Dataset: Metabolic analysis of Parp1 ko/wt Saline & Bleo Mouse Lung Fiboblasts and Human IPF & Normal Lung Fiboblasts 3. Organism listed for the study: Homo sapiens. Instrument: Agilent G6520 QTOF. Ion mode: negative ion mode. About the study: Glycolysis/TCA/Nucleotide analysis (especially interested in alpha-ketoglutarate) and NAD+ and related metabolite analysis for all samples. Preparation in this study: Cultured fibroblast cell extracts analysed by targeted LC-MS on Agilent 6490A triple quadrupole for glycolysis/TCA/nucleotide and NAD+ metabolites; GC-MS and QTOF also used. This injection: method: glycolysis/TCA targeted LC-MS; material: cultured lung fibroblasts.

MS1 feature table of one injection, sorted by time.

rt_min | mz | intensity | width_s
24.56 | 249.038 | 7.8e2 | 14
24.58 | 310.899 | 9.2e2 | 50
24.58 | 909.054 | 6.9e2 | 66
24.58 | 128.032 | 6.7e2 | 8
24.60 | 1177.236 | 4.7e2 | 56
24.61 | 272.880 | 9.9e2 | 23
24.63 | 318.511 | 5.7e2 | 17
24.63 | 745.088 | 4.8e2 | 19
24.65 | 1010.011 | 6.2e2 | 12
24.65 | 248.970 | 5.3e2 | 15
24.65 | 441.868 | 4.9e2 | 58
24.65 | 184.983 | 4.8e2 | 15
24.66 | 214.915 | 7.3e2 | 17
24.68 | 432.931 | 9.0e2 | 70
24.68 | 115.075 | 8.0e2 | 10
24.68 | 256.237 | 7.6e2 | 15
24.71 | 397.864 | 5.6e2 | 38
24.73 | 152.933 | 5.5e2 | 9
24.76 | 318.509 | 7.3e2 | 14
24.76 | 285.100 | 6.7e2 | 10
24.76 | 171.101 | 5.0e2 | 10
24.78 | 249.036 | 9.6e2 | 26
24.80 | 152.937 | 6.6e2 | 17
24.80 | 487.281 | 4.9e2 | 10
24.81 | 194.907 | 9.5e2 | 19
24.81 | 194.937 | 7.6e2 | 13
24.81 | 709.942 | 5.1e2 | 11
24.83 | 487.290 | 7.5e2 | 13
24.85 | 208.068 | 6.2e2 | 7
24.86 | 581.956 | 7.5e2 | 45
24.90 | 521.979 | 7.9e2 | 25
24.90 | 171.137 | 5.5e2 | 24
24.90 | 402.921 | 5.4e2 | 44
24.90 | 729.000 | 4.9e2 | 11
24.91 | 313.907 | 1.0e3 | 120
24.91 | 285.096 | 9.6e2 | 17
24.91 | 116.968 | 8.7e2 | 20
24.91 | 331.920 | 5.7e2 | 8
24.91 | 138.934 | 4.7e2 | 8
24.93 | 299.004 | 4.8e2 | 15
24.96 | 276.932 | 1.0e3 | 44
24.96 | 1080.008 | 8.2e2 | 149
24.96 | 856.987 | 7.5e2 | 5
24.96 | 1034.986 | 5.3e2 | 12
24.96 | 248.044 | 4.9e2 | 9
24.96 | 882.030 | 4.7e2 | 8
24.98 | 256.237 | 7.2e2 | 12
24.99 | 157.122 | 1.1e3 | 60
25.01 | 380.904 | 8.4e2 | 48
25.04 | 260.919 | 1.2e3 | 8
25.04 | 196.905 | 5.5e2 | 6
25.06 | 380.908 | 6.2e2 | 9
25.06 | 372.964 | 5.3e2 | 10
25.08 | 116.964 | 7.6e2 | 16
25.08 | 173.077 | 5.9e2 | 63
25.08 | 518.845 | 4.6e2 | 6
25.09 | 230.915 | 7.4e2 | 27
25.09 | 248.972 | 5.7e2 | 20
25.11 | 194.905 | 9.0e2 | 22
25.11 | 260.916 | 8.1e2 | 8
25.11 | 176.983 | 5.2e2 | 12
25.13 | 318.509 | 4.7e2 | 4
25.14 | 984.987 | 6.6e2 | 8
25.16 | 364.890 | 7.4e2 | 44
25.16 | 137.936 | 5.3e2 | 14
25.19 | 274.882 | 5.2e2 | 17
25.21 | 191.017 | 1.0e3 | 14
25.21 | 285.100 | 9.6e2 | 35
25.21 | 193.056 | 7.0e2 | 14
25.23 | 260.917 | 8.5e2 | 15
25.23 | 1034.980 | 6.1e2 | 9
25.24 | 1063.023 | 9.9e2 | 5
25.26 | 272.885 | 9.6e2 | 56
25.26 | 194.937 | 8.7e2 | 8
25.26 | 193.051 | 5.9e2 | 5
25.28 | 1007.997 | 9.2e2 | 37
25.28 | 856.980 | 8.7e2 | 16
25.28 | 882.021 | 7.0e2 | 17
25.28 | 1010.021 | 6.0e2 | 34
25.28 | 709.937 | 5.9e2 | 13
25.29 | 208.070 | 6.5e2 | 106
25.31 | 310.901 | 7.5e2 | 8
25.33 | 138.980 | 5.3e2 | 14
25.34 | 176.045 | 9.9e2 | 6
25.34 | 214.913 | 6.2e2 | 14
25.34 | 487.280 | 5.1e2 | 6
25.34 | 171.105 | 4.6e2 | 5
25.36 | 230.916 | 7.6e2 | 29
25.36 | 212.931 | 6.0e2 | 21
25.36 | 318.508 | 5.9e2 | 26
25.38 | 211.929 | 5.2e2 | 12
25.39 | 474.839 | 6.5e2 | 21
25.41 | 176.979 | 5.9e2 | 19
25.41 | 318.889 | 5.0e2 | 20
25.43 | 287.909 | 7.1e2 | 43
25.46 | 284.264 | 5.6e2 | 15
25.48 | 978.974 | 7.9e2 | 5
25.48 | 272.881 | 7.3e2 | 8
25.48 | 274.880 | 5.4e2 | 10
25.48 | 171.100 | 5.3e2 | 41
25.49 | 119.136 | 8.5e2 | 9
25.49 | 331.916 | 7.0e2 | 43
25.49 | 432.929 | 6.4e2 | 12
25.49 | 193.051 | 5.8e2 | 6
25.49 | 177.040 | 4.7e2 | 13
25.51 | 984.006 | 1.2e3 | 12
25.51 | 261.057 | 1.1e3 | 46
25.51 | 152.937 | 7.1e2 | 15
25.51 | 198.954 | 5.3e2 | 12
25.54 | 968.008 | 1.1e3 | 12
25.54 | 1005.971 | 9.5e2 | 19
25.54 | 310.903 | 7.9e2 | 24
25.54 | 709.941 | 4.7e2 | 10
25.57 | 121.031 | 5.6e2 | 26
25.59 | 176.044 | 1.1e3 | 31
25.59 | 338.992 | 6.8e2 | 31
25.61 | 581.953 | 6.5e2 | 17
25.62 | 728.993 | 6.3e2 | 45
25.62 | 212.928 | 5.8e2 | 8
25.66 | 208.072 | 7.6e2 | 11
25.66 | 235.181 | 5.1e2 | 7
25.67 | 260.916 | 9.8e2 | 13
25.67 | 581.961 | 5.4e2 | 16
25.69 | 313.910 | 7.3e2 | 11
25.71 | 248.971 | 4.9e2 | 18
25.71 | 134.895 | 4.7e2 | 11
25.72 | 194.939 | 6.2e2 | 8
25.72 | 212.935 | 5.6e2 | 14
25.72 | 518.850 | 4.9e2 | 79
25.74 | 1063.018 | 8.0e2 | 29
25.74 | 487.288 | 5.9e2 | 34
25.74 | 284.267 | 5.2e2 | 15
25.74 | 257.819 | 4.6e2 | 12
25.76 | 260.920 | 9.7e2 | 14
25.76 | 329.921 | 8.2e2 | 109
25.76 | 439.873 | 5.8e2 | 69
25.77 | 143.107 | 7.0e2 | 26
25.77 | 380.904 | 6.5e2 | 47
25.77 | 198.954 | 5.6e2 | 6
25.79 | 193.053 | 7.6e2 | 24
25.79 | 176.980 | 6.8e2 | 6
25.79 | 364.888 | 6.5e2 | 10
25.79 | 254.957 | 4.7e2 | 12
25.81 | 276.933 | 1.0e3 | 38
25.81 | 994.019 | 4.9e2 | 13
25.82 | 186.972 | 7.8e2 | 26
25.82 | 209.066 | 4.8e2 | 21
25.82 | 274.882 | 4.7e2 | 8
25.82 | 248.045 | 4.7e2 | 5
25.84 | 372.968 | 6.5e2 | 42
25.84 | 299.001 | 6.3e2 | 10
25.86 | 171.138 | 6.2e2 | 5
25.86 | 299.006 | 5.2e2 | 13
25.87 | 1080.014 | 7.2e2 | 42
25.87 | 581.955 | 5.7e2 | 31
25.89 | 116.966 | 9.3e2 | 21
25.89 | 287.913 | 7.4e2 | 17
25.89 | 176.984 | 5.3e2 | 8
25.91 | 285.095 | 8.3e2 | 8
25.91 | 325.014 | 5.4e2 | 10
25.91 | 227.199 | 5.2e2 | 28
25.91 | 693.966 | 4.7e2 | 19
25.94 | 272.883 | 8.5e2 | 14
25.94 | 1177.234 | 5.2e2 | 45
25.94 | 1010.019 | 5.2e2 | 40
25.94 | 366.887 | 4.7e2 | 9
25.94 | 402.925 | 4.6e2 | 9
25.96 | 909.055 | 5.2e2 | 25
25.96 | 757.977 | 4.9e2 | 34
25.97 | 1005.972 | 9.9e2 | 18
25.97 | 755.985 | 9.2e2 | 37
25.99 | 984.004 | 1.1e3 | 40
25.99 | 313.909 | 9.5e2 | 45
26.01 | 128.034 | 1.1e3 | 9
26.01 | 259.922 | 1.1e3 | 11
26.01 | 193.056 | 7.1e2 | 6
26.01 | 856.980 | 7.0e2 | 78
26.01 | 230.915 | 5.7e2 | 35
26.02 | 284.266 | 5.2e2 | 18
26.04 | 171.104 | 6.4e2 | 21
26.04 | 709.938 | 5.2e2 | 54
26.06 | 1008.000 | 7.8e2 | 55
26.06 | 211.929 | 7.0e2 | 31
26.06 | 143.107 | 6.9e2 | 13
26.07 | 285.100 | 8.6e2 | 31
26.07 | 116.961 | 7.9e2 | 13
26.07 | 994.024 | 5.8e2 | 7
26.09 | 176.980 | 6.1e2 | 8
26.09 | 521.979 | 5.1e2 | 32
26.09 | 177.039 | 4.9e2 | 14
26.12 | 115.074 | 5.8e2 | 22
26.12 | 254.957 | 5.7e2 | 13
26.12 | 137.935 | 4.8e2 | 20
26.14 | 755.989 | 8.2e2 | 6
26.15 | 1063.024 | 8.6e2 | 16
26.15 | 338.895 | 8.5e2 | 46
26.17 | 311.909 | 9.6e2 | 117
26.17 | 256.236 | 7.2e2 | 25
26.17 | 274.883 | 5.3e2 | 24
26.17 | 909.057 | 4.7e2 | 10
26.19 | 882.020 | 6.6e2 | 101
26.20 | 176.043 | 8.5e2 | 8
26.20 | 137.937 | 5.5e2 | 18
26.22 | 474.841 | 7.3e2 | 46
26.22 | 1010.018 | 5.7e2 | 43
26.24 | 157.122 | 1.1e3 | 37
26.24 | 432.931 | 9.8e2 | 69
26.24 | 310.899 | 7.6e2 | 37
26.24 | 338.987 | 6.4e2 | 30
26.24 | 173.075 | 6.3e2 | 18
26.25 | 1080.009 | 5.9e2 | 24
26.25 | 171.136 | 5.8e2 | 52
26.25 | 414.909 | 4.9e2 | 11
26.25 | 121.031 | 4.8e2 | 12
26.25 | 171.101 | 4.6e2 | 16
26.27 | 396.865 | 1.2e3 | 9
26.27 | 209.068 | 7.1e2 | 13
26.27 | 329.926 | 7.0e2 | 9
26.27 | 115.076 | 5.7e2 | 33
26.29 | 249.038 | 1.1e3 | 101
26.29 | 755.977 | 9.7e2 | 8
26.29 | 510.910 | 5.5e2 | 55
26.30 | 331.918 | 8.7e2 | 52
26.30 | 364.887 | 7.5e2 | 39
26.32 | 402.920 | 4.7e2 | 40
26.34 | 194.905 | 9.4e2 | 15
26.34 | 372.964 | 5.2e2 | 19
26.35 | 186.973 | 9.8e2 | 55
26.37 | 284.265 | 4.8e2 | 5
26.39 | 939.997 | 4.9e2 | 21
26.40 | 191.019 | 9.6e2 | 55
26.40 | 121.032 | 5.7e2 | 9
26.42 | 194.938 | 7.0e2 | 22
26.42 | 325.013 | 6.0e2 | 23
26.42 | 263.052 | 5.2e2 | 12
26.42 | 196.903 | 5.1e2 | 53
26.44 | 313.906 | 8.6e2 | 36
26.45 | 276.933 | 1.1e3 | 12
26.45 | 211.932 | 5.8e2 | 7
26.45 | 402.925 | 5.5e2 | 14
26.47 | 272.884 | 1.1e3 | 22
26.49 | 440.873 | 6.3e2 | 16
26.49 | 474.844 | 4.7e2 | 9
26.50 | 116.966 | 7.6e2 | 8
26.50 | 209.066 | 4.7e2 | 7
26.50 | 177.041 | 4.7e2 | 17
26.52 | 152.935 | 6.1e2 | 48
26.54 | 324.947 | 1.1e3 | 13
26.54 | 256.239 | 7.2e2 | 7
26.55 | 1063.019 | 8.3e2 | 47
26.55 | 143.106 | 6.5e2 | 16
26.55 | 272.885 | 5.8e2 | 9
26.55 | 581.954 | 5.3e2 | 22
26.59 | 115.073 | 5.0e2 | 9
26.59 | 299.004 | 4.7e2 | 7
26.60 | 257.815 | 6.3e2 | 9
26.60 | 171.100 | 5.6e2 | 20
26.62 | 214.914 | 7.4e2 | 29
26.62 | 117.003 | 5.0e2 | 27
26.62 | 1032.009 | 4.8e2 | 14
26.64 | 324.942 | 9.3e2 | 15
26.64 | 134.893 | 5.9e2 | 45
26.65 | 256.236 | 8.3e2 | 20
26.65 | 191.017 | 5.7e2 | 8
26.67 | 212.930 | 6.1e2 | 15
26.70 | 982.312 | 9.2e2 | 6
26.70 | 474.843 | 4.9e2 | 8
26.73 | 337.896 | 8.9e2 | 12
26.75 | 299.002 | 4.6e2 | 17
26.77 | 1080.007 | 7.6e2 | 80
26.77 | 129.091 | 4.6e2 | 9
26.78 | 287.911 | 1.1e3 | 75
26.78 | 219.844 | 7.6e2 | 5
26.78 | 329.918 | 5.6e2 | 12
26.78 | 989.019 | 5.0e2 | 10
26.80 | 137.935 | 6.9e2 | 9
26.80 | 284.267 | 6.6e2 | 10
26.82 | 503.276 | 5.7e2 | 13
26.85 | 197.807 | 6.0e2 | 31
26.85 | 517.036 | 5.8e2 | 19
26.85 | 160.839 | 5.2e2 | 10
26.85 | 472.237 | 4.7e2 | 8
26.85 | 515.276 | 4.6e2 | 13
26.87 | 248.040 | 6.2e2 | 7
26.87 | 297.822 | 5.9e2 | 26
26.88 | 209.065 | 5.8e2 | 26
26.88 | 221.842 | 4.8e2 | 10
26.90 | 255.820 | 8.8e2 | 20
26.90 | 260.916 | 7.0e2 | 12
26.90 | 176.981 | 5.2e2 | 16
26.90 | 866.007 | 5.1e2 | 22
26.90 | 152.935 | 5.0e2 | 11
26.92 | 194.905 | 1.0e3 | 36
26.92 | 186.971 | 6.1e2 | 9
26.92 | 396.860 | 5.7e2 | 6
26.93 | 212.928 | 5.2e2 | 12
26.97 | 310.901 | 9.6e2 | 48
26.97 | 263.054 | 5.3e2 | 15
26.98 | 332.917 | 9.3e2 | 19
26.98 | 310.903 | 8.9e2 | 10
26.98 | 255.822 | 7.0e2 | 7
26.98 | 581.956 | 5.8e2 | 14
26.98 | 192.069 | 5.2e2 | 12
26.98 | 661.365 | 4.7e2 | 13
26.98 | 121.033 | 4.7e2 | 19
27.00 | 489.277 | 8.1e2 | 18
27.00 | 260.919 | 6.6e2 | 28
27.00 | 137.935 | 4.9e2 | 14
27.02 | 364.887 | 8.1e2 | 34
27.02 | 311.909 | 7.9e2 | 14
27.03 | 261.056 | 1.2e3 | 60
27.03 | 257.818 | 9.8e2 | 49
27.03 | 186.972 | 8.9e2 | 14
27.03 | 152.937 | 5.3e2 | 22
27.03 | 335.908 | 4.7e2 | 4
27.03 | 472.255 | 4.6e2 | 7
27.05 | 259.917 | 1.0e3 | 8
27.05 | 121.030 | 8.1e2 | 14
27.05 | 219.845 | 7.8e2 | 33
27.05 | 1034.990 | 6.6e2 | 65
27.05 | 195.809 | 5.0e2 | 24
27.07 | 470.255 | 7.8e2 | 28
27.07 | 174.059 | 5.9e2 | 17
27.07 | 221.841 | 5.5e2 | 20
27.08 | 433.295 | 1.0e3 | 38
27.08 | 958.245 | 6.6e2 | 5
27.10 | 255.818 | 9.5e2 | 4
27.10 | 513.294 | 7.0e2 | 50
27.10 | 299.003 | 6.7e2 | 9
27.10 | 661.372 | 6.2e2 | 31
27.10 | 488.282 | 5.8e2 | 16
27.10 | 211.930 | 5.4e2 | 14
27.12 | 335.899 | 6.7e2 | 8
27.12 | 199.168 | 6.2e2 | 10
27.13 | 366.884 | 5.9e2 | 12
27.13 | 96.968 | 5.9e2 | 16
27.15 | 1063.023 | 6.6e2 | 30
27.15 | 882.014 | 5.1e2 | 36
27.17 | 117.007 | 6.5e2 | 9
27.17 | 212.932 | 5.6e2 | 15
27.18 | 444.239 | 7.0e2 | 23
27.18 | 503.279 | 6.6e2 | 7
27.18 | 236.175 | 6.4e2 | 14
27.20 | 489.279 | 1.0e3 | 26
27.20 | 313.908 | 5.7e2 | 11
27.20 | 994.014 | 4.9e2 | 8
27.20 | 940.002 | 4.9e2 | 36
27.20 | 1010.021 | 4.8e2 | 18
27.22 | 257.816 | 9.4e2 | 31
27.22 | 191.018 | 5.9e2 | 8
27.22 | 339.028 | 5.2e2 | 21
27.22 | 999.014 | 4.8e2 | 15
27.23 | 128.033 | 1.0e3 | 9
27.23 | 253.214 | 8.7e2 | 13
27.23 | 459.307 | 5.2e2 | 22
27.23 | 230.915 | 5.0e2 | 8
27.25 | 265.149 | 1.2e3 | 26
27.25 | 177.042 | 6.2e2 | 25
27.25 | 305.025 | 4.8e2 | 9
27.27 | 121.033 | 9.0e2 | 18
27.27 | 284.267 | 8.1e2 | 6
27.27 | 635.358 | 7.3e2 | 51
27.28 | 193.053 | 9.5e2 | 62
27.28 | 312.172 | 6.8e2 | 18
27.28 | 345.086 | 5.6e2 | 23
27.28 | 663.354 | 5.2e2 | 36
27.30 | 115.078 | 6.7e2 | 8
27.30 | 297.822 | 5.3e2 | 21
27.32 | 274.051 | 5.0e2 | 22
27.33 | 325.185 | 1.1e3 | 11
27.33 | 199.170 | 7.7e2 | 13
27.33 | 581.959 | 7.1e2 | 17
27.33 | 437.264 | 5.8e2 | 11
27.35 | 325.183 | 1.1e3 | 85
27.35 | 209.063 | 6.6e2 | 25
27.35 | 390.255 | 5.2e2 | 13
27.35 | 591.332 | 4.9e2 | 9
27.36 | 284.264 | 1.0e3 | 18
27.36 | 171.137 | 1.0e3 | 42
27.36 | 265.144 | 9.4e2 | 10
27.36 | 171.102 | 7.3e2 | 16
27.36 | 177.038 | 6.9e2 | 17
27.38 | 351.220 | 9.0e2 | 28
27.38 | 248.043 | 8.0e2 | 19
27.38 | 249.160 | 7.5e2 | 19
27.38 | 269.244 | 5.1e2 | 29
27.40 | 171.134 | 7.9e2 | 10
27.40 | 470.255 | 6.5e2 | 4
27.41 | 255.822 | 1.1e3 | 19
27.41 | 1063.012 | 6.4e2 | 17
27.43 | 233.925 | 1.1e3 | 6
27.43 | 199.001 | 7.5e2 | 14
27.43 | 663.345 | 5.1e2 | 29
27.45 | 116.966 | 8.1e2 | 52
27.45 | 186.973 | 7.7e2 | 16
27.45 | 305.020 | 6.2e2 | 47
27.45 | 345.089 | 4.7e2 | 17
27.46 | 364.888 | 1.1e3 | 85
27.46 | 174.060 | 6.1e2 | 22
27.46 | 176.981 | 5.4e2 | 11
